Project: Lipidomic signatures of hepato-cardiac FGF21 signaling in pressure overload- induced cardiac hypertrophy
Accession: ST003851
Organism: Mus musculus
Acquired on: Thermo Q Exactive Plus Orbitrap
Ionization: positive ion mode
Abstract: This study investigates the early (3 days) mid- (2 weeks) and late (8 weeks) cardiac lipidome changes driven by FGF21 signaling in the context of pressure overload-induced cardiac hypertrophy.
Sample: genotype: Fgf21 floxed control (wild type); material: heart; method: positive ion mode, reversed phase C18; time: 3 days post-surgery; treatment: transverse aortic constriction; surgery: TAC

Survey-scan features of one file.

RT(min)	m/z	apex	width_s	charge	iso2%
9.50	743.5404	8.7e4	12	-	-
9.53	889.5250	2.2e5	14	1	-
9.53	1201.3783	2.1e5	9	2	-
9.53	756.5549	2.1e5	11	1	-
9.53	577.5185	1.9e5	10	1	-
9.53	831.6411	1.6e5	16	-	-
9.53	809.0799	1.6e5	14	-	-
9.53	787.3233	1.5e5	11	-	-
9.53	785.8748	1.4e5	11	1	-
9.53	1198.8712	1.2e5	9	-	-
9.53	876.5706	1.1e5	14	-	-
9.53	876.6579	1.0e5	17	-	-
9.53	688.5267	9.9e4	8	-	-
9.53	269.2467	7.4e4	18	-	-
9.53	182.1900	7.4e4	33	-	-
9.53	256.2992	6.3e4	10	-	-
9.53	607.3790	6.3e4	11	-	-
9.55	169.1695	7.3e5	8	-	-
9.55	797.5875	2.3e5	17	2	-
9.55	802.5701	1.4e5	15	-	-
9.55	208.1328	1.2e5	29	-	-
9.55	240.2428	1.2e5	31	-	-
9.55	888.5226	1.1e5	11	-	-
9.55	551.2986	9.5e4	10	-	-
9.55	329.0046	9.0e4	133	-	-
9.55	920.7111	8.2e4	11	-	-
9.55	172.1523	8.1e4	231	-	-
9.55	590.4254	7.4e4	31	-	-
9.55	284.1696	6.3e4	34	-	-
9.57	684.5561	7.0e5	9	1	-
9.57	607.3904	2.2e5	9	-	-
9.57	1325.8987	1.8e5	6	1	-
9.57	1242.3496	1.7e5	10	-	-
9.57	152.0617	1.6e5	8	-	-
9.57	844.6204	1.4e5	7	-	-
9.57	192.0647	1.2e5	7	-	-
9.57	183.0777	1.2e5	11	-	-
9.57	1207.3563	1.1e5	9	-	-
9.57	634.4521	7.0e4	13	-	-
9.57	192.0629	6.5e4	10	-	-
9.57	158.0962	6.1e4	53	-	-
9.57	210.1120	6.1e4	15	-	-
9.59	778.5547	1.3e6	9	1	-
9.59	1342.9247	1.1e6	7	1	47
9.59	694.4949	6.6e5	11	1	13
9.59	824.5554	5.6e5	16	1	-
9.59	327.0771	4.7e5	9	1	-
9.59	1370.9558	3.3e5	7	1	40
9.59	754.5687	3.2e5	11	-	-
9.59	251.0461	2.0e5	8	-	-
9.59	701.4097	1.9e5	8	-	-
9.59	1471.0244	1.6e5	8	1	-
9.59	233.0356	1.4e5	9	-	-
9.59	702.4140	1.4e5	6	-	-
9.59	797.5657	1.2e5	6	-	-
9.59	153.0695	1.1e5	7	-	-
9.59	551.3077	1.1e5	9	-	-
9.59	337.2727	7.0e4	21	-	-
9.59	164.1067	7.0e4	20	-	-
9.59	762.5615	6.9e4	9	-	-
9.61	685.4343	5.3e5	9	1	-
9.61	792.6015	5.0e5	8	-	-
9.61	171.1852	4.8e5	4	1	-
9.61	186.0577	4.2e5	10	-	-
9.61	830.6365	3.0e5	22	-	-
9.61	1385.9752	1.8e5	6	-	-
9.61	1413.0006	1.3e5	7	1	-
9.61	1237.8359	1.2e5	11	-	-
9.61	222.1122	1.2e5	230	-	-
9.61	1449.0443	8.4e4	8	-	-
9.61	416.2481	6.3e4	26	-	-
9.63	195.1224	1.7e5	48	-	-
9.63	608.3936	7.8e4	8	-	-
9.63	352.3049	7.4e4	58	-	-
9.63	298.1852	7.3e4	26	-	-
9.63	237.1482	7.2e4	208	-	-
9.64	608.5244	1.1e5	11	-	-
9.64	582.5925	8.1e4	30	-	-
9.66	1430.9969	1.5e5	6	1	55
9.66	284.3304	8.2e4	26	-	-
9.66	659.5447	6.6e4	13	-	-
9.67	738.5443	9.5e5	12	1	12
9.67	844.6355	1.7e5	25	1	-
9.67	302.1954	7.3e4	9	-	-
9.67	160.1328	6.5e4	7	-	-
9.70	169.1696	7.0e5	10	-	-
9.70	256.2628	8.0e4	60	-	-
9.70	194.4954	7.2e4	8	-	-
9.70	272.1848	6.9e4	21	-	-
9.70	281.2467	6.3e4	9	-	-
9.70	184.1693	6.1e4	38	-	-
9.71	792.5862	4.0e5	19	-	-
9.71	1486.0800	1.5e5	9	1	63
9.71	531.8995	1.3e5	11	2	-
9.71	175.1228	1.3e5	265	-	-
9.71	184.1807	1.0e5	233	-	-
9.71	420.2584	9.3e4	38	-	-
9.71	903.6775	9.2e4	21	-	-
9.73	537.5349	5.9e5	70	1	-
9.73	171.1489	5.9e5	50	-	-
9.73	790.5723	4.2e5	17	-	-
9.73	627.5136	2.1e5	4	-	-
9.73	731.6058	1.8e5	16	-	-
9.73	825.4701	1.3e5	19	-	-
9.73	860.6128	1.3e5	17	-	-
9.73	740.5518	8.6e4	4	-	-
9.73	194.3716	8.6e4	11	-	-
9.73	502.3731	8.3e4	36	-	-
9.73	194.5012	6.7e4	10	-	-
9.75	167.1539	5.5e5	5	-	-
9.75	784.5840	4.7e5	14	1	-
9.75	714.5441	1.8e5	9	-	-
9.75	871.6764	1.8e5	8	-	-
9.75	627.5062	1.7e5	10	-	-
9.75	194.3740	1.4e5	10	-	-
9.75	290.1590	1.3e5	8	-	-
9.75	638.6086	1.3e5	10	1	-
9.75	628.4985	1.1e5	11	-	-
9.75	732.5892	9.9e4	10	-	-
9.75	295.2261	6.4e4	30	-	-
9.77	776.6172	1.8e5	12	-	-
9.77	631.5659	1.5e5	9	1	-
9.77	875.6325	1.2e5	13	-	-
9.77	838.6042	1.2e5	8	-	-
9.77	798.5977	1.1e5	12	-	-
9.77	767.8549	1.0e5	8	-	-
9.77	600.4678	8.2e4	22	-	-
9.77	769.2579	7.9e4	9	-	-
9.77	392.2867	6.8e4	49	-	-
9.77	171.1377	6.8e4	67	-	-
9.77	255.2312	6.1e4	8	-	-
9.78	834.5837	1.1e6	18	1	-
9.78	869.6731	1.0e6	11	-	-
9.78	791.5765	1.9e5	22	-	-
9.78	192.2629	1.3e5	9	-	-
9.78	567.7282	1.2e5	6	-	-
9.78	327.0075	9.2e4	29	-	-
9.78	339.3443	7.3e4	21	-	-
9.78	192.2606	7.1e4	11	-	-
9.78	184.9853	6.9e4	13	-	-
9.78	155.1063	6.8e4	20	-	-
9.78	336.2007	6.3e4	32	-	-
9.78	238.2272	6.3e4	10	-	-
9.78	406.7928	6.2e4	8	-	-
9.79	771.5449	9.5e5	6	1	-
9.79	772.5670	8.6e5	10	1	-
9.79	764.5603	8.5e5	10	1	-
9.79	771.6191	2.4e5	6	-	-
9.79	869.6525	1.8e5	16	-	-
9.79	628.5127	1.5e5	11	1	-
9.79	732.6080	1.0e5	17	-	-
9.79	743.5810	8.2e4	14	-	-
9.79	355.2832	7.3e4	184	-	-
9.79	197.1169	7.1e4	22	-	-
9.79	188.1278	6.2e4	10	-	-
9.80	874.6327	2.6e5	10	-	-
9.80	855.6385	2.0e5	12	1	-
9.80	1486.1197	1.8e5	8	1	-
9.80	826.6061	1.7e5	13	1	-
9.80	831.5741	1.2e5	13	-	-
9.80	432.2374	7.4e4	22	-	-
9.80	253.1429	7.3e4	28	-	-
9.80	201.7735	6.3e4	7	-	-
9.82	771.6374	1.2e6	12	1	18
9.82	870.6754	5.1e5	12	-	-
9.82	806.5092	2.2e5	12	1	-
9.82	606.4197	9.4e4	21	-	-
9.82	603.5338	7.7e4	13	-	-
9.83	791.5375	8.5e5	22	-	-
9.83	906.6691	4.3e5	18	1	16
9.83	225.1311	2.4e5	210	-	-
9.83	627.4954	1.7e5	12	-	-
9.84	745.5580	1.4e6	16	1	-
9.84	777.6457	2.5e5	11	1	-
9.84	793.5908	2.4e5	17	-	-
9.84	758.6059	2.2e5	15	1	-
9.84	892.6525	1.6e5	27	1	-
9.84	606.9215	1.4e5	13	-	-
9.84	1283.8178	1.1e5	9	-	-
9.84	824.4705	9.4e4	9	-	-
9.84	780.5531	8.6e4	10	-	-
9.84	227.1273	8.4e4	42	-	-
9.84	568.0628	7.5e4	15	-	-
9.84	206.1021	7.0e4	200	-	-
9.86	668.6191	1.7e5	10	-	-
9.86	161.1071	1.1e5	260	-	-
9.86	836.5449	7.1e4	14	-	-
9.86	694.4957	6.4e4	21	-	-
9.87	653.5500	2.2e5	9	1	-
9.87	210.1962	7.4e4	228	-	-
9.87	239.1274	6.8e4	100	-	-
9.87	478.3885	6.4e4	29	-	-
9.90	169.1697	7.2e5	24	-	-
9.90	540.5345	2.3e5	9	1	-
9.90	881.6723	1.7e5	11	1	-
9.90	606.6704	1.3e5	12	-	-
9.90	846.6584	8.0e4	15	-	-
9.92	164.1432	4.4e5	284	-	-
9.92	871.6004	2.3e5	19	1	-
9.92	868.6535	1.1e5	22	-	-
9.92	895.6900	9.8e4	10	1	-
9.94	816.5508	5.6e5	10	1	-
9.94	822.5993	2.0e5	11	-	-
9.96	167.1540	6.4e5	30	-	-
9.96	767.6040	1.1e5	15	-	-
9.96	617.5136	1.1e5	8	1	-
9.98	870.5979	3.7e5	17	-	-
9.98	662.5714	2.0e5	11	1	-
9.98	812.5187	1.3e5	13	1	-
9.98	676.5872	1.2e5	8	1	-
9.98	582.5929	9.2e4	26	-	-
9.98	337.2729	9.1e4	9	-	-
9.98	806.6352	7.7e4	13	-	-
9.98	838.5343	7.4e4	9	-	-
9.98	942.6696	6.8e4	8	-	-
9.99	796.6207	9.5e5	23	1	13
9.99	639.4958	3.6e5	7	1	-
9.99	628.7825	1.2e5	12	3	-
9.99	655.4697	1.2e5	9	1	-
9.99	823.6046	1.0e5	17	-	-
9.99	740.5566	9.2e4	18	-	-
9.99	737.5470	8.6e4	41	-	-
9.99	328.1961	8.0e4	231	-	-
10.01	856.5814	1.8e5	16	1	-
10.01	352.2322	7.3e4	18	-	-
10.02	624.6398	3.5e5	64	-	-
10.02	824.5574	1.2e5	22	-	-
10.02	596.6088	1.1e5	29	-	-
10.02	460.2683	9.1e4	23	-	-
10.02	839.6339	8.8e4	12	-	-
10.02	943.1702	7.7e4	10	2	-
10.03	716.5081	3.7e5	10	2	-
10.03	823.6341	2.1e5	30	-	-
10.03	812.6588	1.7e5	12	-	-
10.03	828.5508	1.6e5	12	1	-
10.03	211.1933	6.5e4	10	-	-
10.03	402.2479	6.4e4	25	-	-
10.05	334.2215	8.1e4	33	-	-
10.05	1432.0061	7.4e4	13	-	-
10.05	473.2642	7.0e4	11	-	-
10.05	434.2742	6.6e4	38	-	-
10.05	595.5884	6.6e4	13	-	-
10.06	186.0578	6.5e5	23	1	-
10.06	842.6034	3.4e5	11	1	-
10.06	460.3263	6.4e4	21	-	-
10.08	772.5863	4.2e5	13	1	-
10.08	849.6012	1.8e5	14	-	-
10.08	478.0069	1.3e5	10	3	-
10.08	813.6630	1.1e5	10	-	-
10.08	814.5360	1.0e5	14	1	-
10.08	225.2088	9.0e4	11	-	-
10.08	298.1855	6.4e4	193	-	-
10.10	884.6132	1.7e5	9	1	-
10.10	1433.0093	8.5e4	10	-	-
10.11	728.5598	1.1e5	14	1	-
10.11	804.5898	9.4e4	22	-	-
10.11	858.5770	8.0e4	19	-	-
10.12	766.5362	1.1e6	11	1	-
10.12	802.6434	1.5e5	11	1	-
10.12	788.5171	1.3e5	7	1	-
10.12	920.6849	1.1e5	11	1	-
10.15	714.5434	4.0e5	11	1	11
10.15	846.6364	3.0e5	17	1	-
10.15	874.5715	8.8e4	27	-	-
10.15	820.5234	6.6e4	6	-	-
10.17	858.5972	4.6e5	15	1	-
10.17	638.6557	2.2e5	63	-	-
10.17	782.5097	8.4e4	16	-	-
10.17	304.1747	6.4e4	32	-	-
10.19	834.5829	1.3e6	13	1	-
10.19	1488.0971	1.3e6	8	1	46
10.19	603.5342	8.9e5	11	1	7
10.19	831.6587	3.1e5	12	1	-
10.19	845.6725	2.9e5	11	1	-
10.19	448.3263	6.5e4	24	-	-
10.19	380.2636	6.3e4	14	-	-
10.22	894.6684	6.4e5	19	1	17
10.22	766.5788	1.6e5	17	1	-
10.22	831.6408	1.0e5	16	-	-
10.22	297.2419	8.5e4	333	-	-
10.22	703.5740	6.6e4	11	-	-
10.22	284.1697	6.1e4	26	-	-
10.25	797.6515	4.5e5	12	1	15
10.25	274.1644	1.1e5	273	-	-
10.25	755.5684	1.0e5	10	-	-
10.25	170.1174	6.2e4	195	-	-
10.26	184.0730	1.1e6	11	1	-
10.26	508.2815	5.7e5	11	1	-
10.26	186.0577	4.8e5	5	-	-
10.26	657.7836	2.6e5	15	-	-
10.26	1497.1431	1.3e5	11	1	-
10.26	888.6465	1.1e5	14	1	-
10.26	894.6455	9.7e4	14	1	-
10.26	195.1378	8.0e4	236	-	-
10.26	857.6561	7.0e4	9	-	-
10.26	238.1434	6.1e4	175	-	-
10.28	877.6783	7.5e5	12	1	17
10.28	526.2922	5.7e5	11	1	-
10.28	392.2917	1.9e5	10	-	-
10.28	385.2727	1.6e5	12	-	-
10.28	880.6513	1.3e5	18	1	-
10.28	758.5472	1.3e5	6	1	-
10.28	194.2634	9.0e4	5	-	-
10.28	758.6250	8.6e4	17	-	-
10.28	747.1707	7.2e4	17	3	-
10.28	386.2763	7.0e4	9	-	-
10.28	808.8923	6.4e4	9	-	-
10.30	863.6618	1.1e6	12	1	19
10.30	635.5394	9.1e5	11	1	14
10.30	871.6712	2.6e5	18	-	-
10.30	493.3379	1.1e5	9	2	-
10.30	877.6569	9.4e4	11	-	-
10.30	891.6939	7.7e4	8	-	-
10.30	764.5235	7.5e4	24	-	-
10.30	209.1168	6.9e4	20	-	-
10.30	849.6480	6.6e4	7	-	-
10.31	985.6695	1.8e5	15	2	-
10.31	1496.1392	1.7e5	9	-	-
10.31	195.1224	1.6e5	25	-	-
10.31	710.5719	8.1e4	16	-	-
10.31	580.4931	7.9e4	7	-	-
10.31	234.0969	7.3e4	214	-	-
10.31	606.9213	6.7e4	17	-	-
10.31	374.2167	6.6e4	188	-	-
10.33	658.1179	2.2e5	12	-	-
10.33	814.5149	2.2e5	17	1	-
10.33	829.6781	1.8e5	12	1	-
10.33	493.5887	1.4e5	12	-	-
10.33	850.5711	8.5e4	17	-	-
10.33	653.6550	7.8e4	7	-	-
10.33	165.0909	6.5e4	215	-	-
10.34	782.5679	1.2e6	13	1	-
10.34	552.5346	9.6e5	9	1	7
10.34	856.6528	1.1e5	14	-	-
10.34	872.6732	8.9e4	15	-	-
10.36	534.5240	6.1e5	9	1	-
10.36	870.6683	4.8e5	19	-	-
10.36	657.4491	2.2e5	13	1	-
10.36	639.6398	1.2e5	9	1	-
10.36	833.6584	7.8e4	26	-	-
10.36	167.1065	7.2e4	169	-	-
10.37	502.3157	2.1e5	72	1	-
10.37	625.6437	1.6e5	54	-	-
10.37	778.6425	1.4e5	9	-	-
10.37	639.6593	1.2e5	57	-	-
10.37	596.5724	1.2e5	6	-	-
10.37	508.8967	1.1e5	12	-	-
10.37	504.3526	6.6e4	85	-	-
10.37	327.2524	6.4e4	64	-	-
10.38	770.6071	6.5e5	17	-	-
10.38	610.5879	9.5e4	7	-	-
10.38	833.4769	9.4e4	22	-	-
10.38	332.2430	6.2e4	196	-	-
10.40	194.1174	5.1e5	228	-	-
10.40	818.6367	8.7e4	38	-	-
10.42	824.5566	1.1e5	13	1	-
10.42	772.5876	8.8e4	16	-	-
10.42	203.2228	7.5e4	114	-	-
10.44	1087.7378	1.7e5	11	1	29
10.44	540.5347	1.0e5	13	1	-
10.44	665.5505	9.7e4	12	-	-
10.44	816.5882	7.6e4	25	-	-
10.46	893.6741	1.2e5	12	-	-
10.47	742.5734	2.3e5	23	1	-
10.47	1109.7197	8.5e4	9	1	-
10.48	828.5510	7.0e5	11	1	10
10.48	820.5232	1.4e5	26	-	-
10.48	907.6899	8.6e4	9	-	-
10.48	582.5931	7.1e4	25	-	-
10.49	850.5330	9.1e4	10	-	-
10.51	169.1697	7.0e5	246	-	-
10.52	882.6689	1.4e5	12	1	-
10.52	1237.8147	1.3e5	10	1	-
10.52	842.6041	7.0e4	23	-	-
10.55	749.6158	1.2e5	27	-	-
10.55	804.6600	8.5e4	24	-	-
10.55	821.5264	7.7e4	24	-	-
10.55	778.0605	6.6e4	13	-	-
10.58	768.5887	3.2e5	23	-	-
10.58	846.5980	3.1e5	16	1	-
10.59	313.2732	2.1e5	12	-	-
10.59	856.5822	1.3e5	45	1	-
10.59	728.6194	8.8e4	8	1	-
10.60	663.4964	1.4e6	9	1	9
10.60	686.5722	7.4e5	10	1	10
10.60	700.5878	4.8e5	9	1	11
10.60	742.6353	2.1e5	10	1	-
10.60	641.5143	8.8e4	11	-	-
10.60	714.6036	8.1e4	8	-	-
10.62	679.4702	3.9e5	9	-	-
10.62	685.5511	1.8e5	8	1	-
10.62	769.5923	1.5e5	22	-	-
10.64	195.1225	1.6e5	9	-	-
10.64	240.2430	8.4e4	227	-	-
10.66	676.5282	3.9e5	12	-	-
10.68	768.6354	2.0e5	14	1	-
10.68	872.6143	7.6e4	17	-	-
10.69	741.5556	3.4e5	10	1	30
10.69	371.2804	1.6e5	10	2	-
10.69	211.1934	1.4e5	25	-	-
